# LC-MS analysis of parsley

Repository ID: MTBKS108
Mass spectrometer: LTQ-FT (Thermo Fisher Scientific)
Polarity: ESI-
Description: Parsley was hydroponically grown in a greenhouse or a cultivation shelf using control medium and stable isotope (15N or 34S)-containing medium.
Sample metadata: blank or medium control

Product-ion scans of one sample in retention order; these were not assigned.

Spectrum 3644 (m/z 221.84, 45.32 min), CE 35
m/z:
124.81, 151.39, 177.91, 180.89, 186.00, 203.03, 203.91, 205.13, 221.78
INTENSITY:
77, 83, 120, 36, 55, 404, 1000, 70, 69

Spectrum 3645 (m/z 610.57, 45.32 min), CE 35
m/z:
442.38, 506.06, 528.95, 541.88, 543.13, 545.77, 546.99, 553.01, 558.80, 563.88, 564.83, 566.78, 588.50, 591.91, 593.16, 595.67, 602.43, 603.34
INTENSITY:
96, 83, 142, 117, 106, 99, 75, 56, 109, 143, 1000, 242, 297, 187, 235, 119, 280, 183

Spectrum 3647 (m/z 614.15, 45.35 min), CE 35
m/z:
483.39, 540.48, 568.22, 578.57, 586.62, 593.13, 595.66, 596.88, 603.62
INTENSITY:
81, 173, 1000, 405, 584, 71, 291, 45, 77

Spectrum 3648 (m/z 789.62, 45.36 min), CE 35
m/z:
709.73, 742.50, 743.60, 746.98, 771.46
INTENSITY:
347, 229, 433, 1000, 374

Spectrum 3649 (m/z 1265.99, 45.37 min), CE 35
m/z:
820.01, 1106.04
INTENSITY:
122, 1000

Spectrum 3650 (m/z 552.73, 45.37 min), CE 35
m/z:
221.88, 389.33, 409.98, 417.14, 426.96, 456.39, 484.85, 489.04, 491.01, 505.94, 506.83, 508.63, 510.85, 514.15, 517.24, 530.43, 533.79, 534.75, 552.99
INTENSITY:
107, 236, 81, 158, 75, 236, 581, 158, 210, 352, 1000, 254, 204, 325, 146, 190, 506, 917, 272

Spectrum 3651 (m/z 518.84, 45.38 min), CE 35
m/z:
199.00, 260.77, 360.56, 411.52, 434.85, 450.99, 463.18, 464.22, 472.17, 475.02, 482.24, 501.20
INTENSITY:
140, 139, 319, 234, 120, 338, 224, 123, 1000, 73, 858, 892

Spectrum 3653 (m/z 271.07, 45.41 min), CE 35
m/z:
225.13, 227.00, 252.95
INTENSITY:
1000, 32, 172

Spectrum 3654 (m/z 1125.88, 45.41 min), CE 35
m/z:
1058.35, 1079.91, 1089.11, 1116.16
INTENSITY:
277, 415, 300, 1000

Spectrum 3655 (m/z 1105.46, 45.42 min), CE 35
m/z:
643.97, 774.35, 976.30, 1045.85, 1058.21, 1059.38, 1077.19, 1085.78
INTENSITY:
779, 643, 400, 391, 176, 362, 117, 1000

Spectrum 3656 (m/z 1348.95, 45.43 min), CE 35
m/z:
1302.63, 1328.94, 1338.38
INTENSITY:
368, 411, 1000

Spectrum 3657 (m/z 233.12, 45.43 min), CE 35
m/z:
188.89, 215.06, 233.34
INTENSITY:
35, 1000, 80

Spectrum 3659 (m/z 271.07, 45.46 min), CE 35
m/z:
225.11, 253.00
INTENSITY:
1000, 237

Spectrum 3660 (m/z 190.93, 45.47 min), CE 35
m/z:
146.87, 173.07
INTENSITY:
1000, 34

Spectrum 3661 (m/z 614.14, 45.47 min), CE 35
m/z:
327.81, 347.32, 468.12, 524.79, 535.22, 568.49, 571.04, 575.18, 582.74, 598.65, 605.04
INTENSITY:
108, 314, 146, 191, 195, 280, 243, 372, 308, 347, 1000

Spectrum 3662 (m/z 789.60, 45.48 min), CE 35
m/z:
496.91, 720.83, 759.24, 771.92, 772.60, 775.16
INTENSITY:
268, 391, 1000, 922, 294, 162

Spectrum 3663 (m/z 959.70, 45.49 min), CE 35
m/z:
340.43, 845.26, 871.48, 915.77, 920.63, 939.65
INTENSITY:
300, 164, 215, 215, 149, 1000

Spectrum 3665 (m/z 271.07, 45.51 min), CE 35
m/z:
225.13, 227.10, 252.95
INTENSITY:
1000, 63, 215

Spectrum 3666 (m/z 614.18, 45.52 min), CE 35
m/z:
347.17, 426.97, 522.88, 525.92, 552.61, 567.86, 571.68, 582.37, 595.79, 596.64, 604.45, 605.11
INTENSITY:
101, 81, 132, 126, 396, 132, 410, 440, 1000, 298, 414, 337

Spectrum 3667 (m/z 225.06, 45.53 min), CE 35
m/z:
207.05
INTENSITY:
1000

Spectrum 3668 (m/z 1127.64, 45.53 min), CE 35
m/z:
1081.07
INTENSITY:
1000

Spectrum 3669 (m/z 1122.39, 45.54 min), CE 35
m/z:
944.69, 1122.16
INTENSITY:
1000, 995

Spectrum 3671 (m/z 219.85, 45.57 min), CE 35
m/z:
201.09, 202.05
INTENSITY:
1000, 392

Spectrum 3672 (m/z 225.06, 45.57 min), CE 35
m/z:
207.11, 208.99
INTENSITY:
1000, 31

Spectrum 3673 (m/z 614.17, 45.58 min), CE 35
m/z:
526.30, 528.05, 551.23, 560.96, 565.84, 567.59, 569.06, 585.99, 591.12, 595.98, 597.11, 613.98
INTENSITY:
402, 195, 291, 388, 128, 764, 955, 671, 101, 279, 271, 1000

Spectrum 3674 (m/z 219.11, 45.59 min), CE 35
m/z:
201.09, 201.83
INTENSITY:
1000, 139

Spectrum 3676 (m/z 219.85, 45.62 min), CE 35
m/z:
174.90, 201.11, 202.05
INTENSITY:
34, 1000, 282

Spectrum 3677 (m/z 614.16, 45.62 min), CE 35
m/z:
269.27, 456.70, 525.89, 567.80, 584.04, 588.60, 590.18, 597.01, 604.99, 613.86
INTENSITY:
109, 344, 427, 359, 147, 135, 207, 336, 142, 1000

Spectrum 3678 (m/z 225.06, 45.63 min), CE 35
m/z:
207.08, 208.99
INTENSITY:
1000, 35

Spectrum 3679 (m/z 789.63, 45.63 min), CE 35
m/z:
490.47, 632.79, 678.81, 689.19, 743.82, 771.02, 771.93
INTENSITY:
559, 290, 606, 148, 416, 1000, 606

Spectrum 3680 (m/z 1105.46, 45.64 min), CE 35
m/z:
1011.77, 1046.80, 1047.70, 1068.74, 1086.19
INTENSITY:
75, 178, 280, 376, 1000

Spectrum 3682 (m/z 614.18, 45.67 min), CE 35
m/z:
537.90, 540.83, 545.68, 558.10, 567.01, 568.23, 568.94, 579.97, 585.81, 595.93, 596.82, 604.35
INTENSITY:
107, 399, 87, 121, 121, 148, 356, 327, 127, 141, 80, 1000

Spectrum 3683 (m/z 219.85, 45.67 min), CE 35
m/z:
201.18, 202.12
INTENSITY:
1000, 278

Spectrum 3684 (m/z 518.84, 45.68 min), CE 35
m/z:
305.16, 355.38, 371.20, 385.39, 404.86, 423.19, 427.53, 446.09, 455.31, 456.49, 465.29, 472.86, 473.54, 477.32, 479.10, 482.53, 487.33, 488.39, 491.73, 496.14, 500.47, 501.28
INTENSITY:
115, 119, 1000, 71, 168, 66, 105, 81, 362, 134, 361, 510, 461, 93, 241, 659, 676, 56, 343, 532, 48, 277

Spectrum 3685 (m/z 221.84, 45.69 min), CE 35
m/z:
177.34, 178.11, 203.16, 203.96, 205.99
INTENSITY:
69, 262, 500, 1000, 51

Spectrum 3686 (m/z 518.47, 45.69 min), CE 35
m/z:
164.90, 270.02, 328.34, 389.05, 395.18, 412.07, 431.77, 443.89, 455.44, 459.93, 460.83, 472.26, 472.92, 475.07, 480.14, 481.71, 482.36, 484.40, 487.32, 495.39, 499.87, 500.77
INTENSITY:
57, 98, 70, 101, 199, 152, 198, 69, 77, 185, 102, 634, 164, 90, 118, 102, 135, 289, 77, 368, 383, 1000

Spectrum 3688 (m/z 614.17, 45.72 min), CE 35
m/z:
459.06, 464.44, 467.61, 525.51, 530.10, 535.06, 540.35, 540.95, 546.16, 549.77, 569.18, 577.94, 578.70, 595.02, 595.86, 613.86
INTENSITY:
422, 141, 219, 122, 534, 82, 215, 76, 502, 56, 71, 319, 69, 1000, 721, 900

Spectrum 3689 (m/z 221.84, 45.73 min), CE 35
m/z:
178.04, 203.63
INTENSITY:
108, 1000

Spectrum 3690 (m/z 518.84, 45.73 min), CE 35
m/z:
217.37, 263.04, 285.27, 351.34, 352.18, 427.48, 434.12, 446.46, 447.18, 456.08, 460.67, 472.09, 473.11, 474.79, 476.45, 480.94, 493.02, 495.86, 499.83, 500.55, 501.26, 518.83
INTENSITY:
57, 53, 44, 151, 53, 359, 140, 73, 118, 85, 108, 246, 311, 458, 63, 44, 108, 575, 254, 1000, 159, 596

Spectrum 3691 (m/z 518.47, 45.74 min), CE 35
m/z:
370.27, 376.15, 391.21, 428.07, 430.07, 446.70, 451.05, 454.24, 455.08, 460.26, 471.95, 482.39, 483.38, 485.27, 497.10, 499.90, 501.31, 509.05
INTENSITY:
64, 233, 115, 156, 437, 189, 95, 244, 116, 44, 900, 1000, 288, 65, 258, 667, 207, 195

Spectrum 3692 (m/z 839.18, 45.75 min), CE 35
m/z:
515.41, 746.38, 752.58, 756.57, 766.13, 771.80, 782.56, 794.65, 809.28, 811.90, 816.22, 820.24
INTENSITY:
753, 259, 126, 193, 227, 193, 392, 254, 1000, 305, 347, 137

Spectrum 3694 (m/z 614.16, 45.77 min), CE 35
m/z:
181.99, 314.49, 329.45, 485.97, 520.72, 524.24, 551.49, 567.87, 571.60, 577.74, 578.56, 586.85, 592.18, 595.94, 596.60, 611.88, 613.77
INTENSITY:
242, 55, 469, 130, 289, 138, 743, 405, 179, 108, 373, 213, 679, 1000, 166, 122, 259

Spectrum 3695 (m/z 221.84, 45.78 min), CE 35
m/z:
160.92, 164.85, 176.91, 178.19, 203.30, 203.97, 204.70, 221.93
INTENSITY:
171, 46, 57, 43, 169, 1000, 63, 231

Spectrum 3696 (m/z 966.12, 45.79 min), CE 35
m/z:
806.02, 897.48, 901.93, 920.05, 921.67, 942.90, 945.81, 948.16
INTENSITY:
1000, 450, 127, 478, 279, 256, 88, 315

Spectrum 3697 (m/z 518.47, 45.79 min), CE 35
m/z:
261.10, 319.35, 372.08, 373.05, 421.08, 428.11, 436.43, 446.40, 449.98, 454.92, 459.39, 472.36, 473.03, 474.97, 481.63, 482.36, 483.21, 492.85, 500.02, 500.79, 509.31, 518.45
INTENSITY:
125, 435, 311, 265, 61, 479, 407, 119, 193, 596, 160, 660, 310, 50, 93, 1000, 227, 304, 790, 144, 648, 557

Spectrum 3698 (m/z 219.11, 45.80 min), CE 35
m/z:
175.01, 201.11, 201.98
INTENSITY:
37, 1000, 113

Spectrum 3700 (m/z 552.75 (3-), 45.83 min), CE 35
m/z:
309.27, 327.16, 404.23, 409.06, 438.08, 457.38, 461.58, 472.19, 480.99, 482.99, 484.14, 488.29, 506.85, 507.90, 509.24, 513.97, 534.40, 535.17, 542.55, 543.87, 935.60, 1044.78
INTENSITY:
268, 188, 317, 462, 210, 618, 344, 437, 653, 183, 251, 698, 1000, 672, 646, 251, 344, 757, 456, 294, 161, 373

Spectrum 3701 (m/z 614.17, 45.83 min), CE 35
m/z:
408.25, 481.84, 529.80, 546.15, 554.72, 560.80, 568.13, 569.57, 578.55, 596.29, 597.54, 604.83
INTENSITY:
496, 148, 61, 71, 99, 61, 275, 257, 259, 1000, 168, 125

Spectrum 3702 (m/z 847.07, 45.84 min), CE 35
m/z:
463.22, 686.36, 779.62, 797.03, 800.83, 829.37, 838.66, 846.85
INTENSITY:
299, 476, 819, 739, 327, 877, 1000, 245

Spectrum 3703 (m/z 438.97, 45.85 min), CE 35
m/z:
188.16, 201.78, 315.86, 326.65, 331.14, 339.23, 359.45, 375.91, 376.90, 392.36, 393.14, 394.99, 404.17, 410.23, 419.30, 421.44, 425.00, 429.99
INTENSITY:
32, 32, 44, 32, 1000, 35, 31, 97, 31, 63, 120, 108, 40, 31, 32, 100, 30, 92

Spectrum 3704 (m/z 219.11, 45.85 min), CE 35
m/z:
175.03, 201.13, 201.90
INTENSITY:
38, 1000, 115

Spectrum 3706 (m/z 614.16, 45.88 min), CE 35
m/z:
330.33, 403.04, 417.08, 551.93, 557.04, 567.01, 568.13, 568.82, 569.63, 584.23, 596.30, 597.10, 604.57, 613.95
INTENSITY:
131, 405, 248, 90, 74, 126, 688, 86, 267, 320, 1000, 434, 242, 600

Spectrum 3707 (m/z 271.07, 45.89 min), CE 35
m/z:
225.07, 227.17, 228.30, 233.22, 253.01
INTENSITY:
1000, 67, 49, 45, 224

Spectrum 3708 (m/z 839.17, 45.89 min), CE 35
m/z:
708.74, 767.67, 771.24, 792.96, 802.31, 807.06, 820.66, 821.68, 839.06
INTENSITY:
140, 246, 204, 132, 1000, 117, 148, 837, 328

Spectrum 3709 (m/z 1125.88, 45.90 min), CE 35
m/z:
993.10, 1110.14, 1125.67
INTENSITY:
400, 873, 1000

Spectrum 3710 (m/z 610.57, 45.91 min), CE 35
m/z:
438.06, 459.68, 461.89, 495.30, 498.92, 502.81, 503.47, 507.35, 508.04, 542.94, 547.12, 560.60, 564.55, 566.33, 567.05, 574.03, 574.94, 584.14, 591.75, 592.82
INTENSITY:
770, 326, 165, 147, 808, 142, 128, 187, 258, 331, 200, 180, 1000, 135, 167, 70, 259, 76, 443, 446

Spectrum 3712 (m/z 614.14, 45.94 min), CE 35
m/z:
272.29, 466.97, 489.05, 545.70, 551.92, 567.41, 568.14, 568.87, 569.63, 576.28, 577.55, 583.98, 596.42, 603.17, 606.39, 613.98
INTENSITY:
191, 133, 152, 283, 723, 56, 489, 68, 245, 68, 483, 602, 620, 198, 483, 1000

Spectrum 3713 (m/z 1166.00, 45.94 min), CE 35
m/z:
722.42, 806.33, 905.78, 1006.12, 1012.72, 1137.69
INTENSITY:
227, 638, 182, 1000, 241, 225

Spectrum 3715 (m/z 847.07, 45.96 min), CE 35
m/z:
355.05, 465.39, 764.43, 783.90, 798.78, 805.54, 814.38, 837.90
INTENSITY:
191, 1000, 399, 252, 570, 311, 250, 167

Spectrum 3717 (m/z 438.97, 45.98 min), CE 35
m/z:
220.88, 237.23, 270.70, 271.55, 331.11, 370.99, 393.06, 418.57, 421.06, 438.83
INTENSITY:
37, 32, 54, 52, 1000, 77, 85, 58, 117, 61

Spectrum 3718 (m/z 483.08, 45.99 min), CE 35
m/z:
180.94, 269.63, 277.15, 309.38, 329.33, 386.22, 392.40, 400.88, 409.20, 419.91, 420.93, 437.16, 440.06, 447.08, 452.89, 459.38, 461.81, 464.59, 465.56, 473.38, 474.61, 482.98
INTENSITY:
132, 85, 113, 71, 99, 196, 381, 137, 68, 96, 269, 858, 129, 107, 91, 143, 586, 1000, 503, 440, 356, 136

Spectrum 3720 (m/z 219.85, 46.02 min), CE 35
m/z:
201.12, 202.01
INTENSITY:
1000, 412

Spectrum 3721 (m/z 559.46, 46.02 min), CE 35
m/z:
257.14, 383.38, 441.95, 473.83, 474.98, 487.30, 488.38, 495.10, 497.78, 501.05, 513.17, 514.01, 516.35, 518.99, 541.08, 545.92, 550.46, 551.60
INTENSITY:
439, 77, 126, 82, 139, 72, 131, 219, 192, 187, 834, 379, 400, 464, 1000, 182, 652, 427
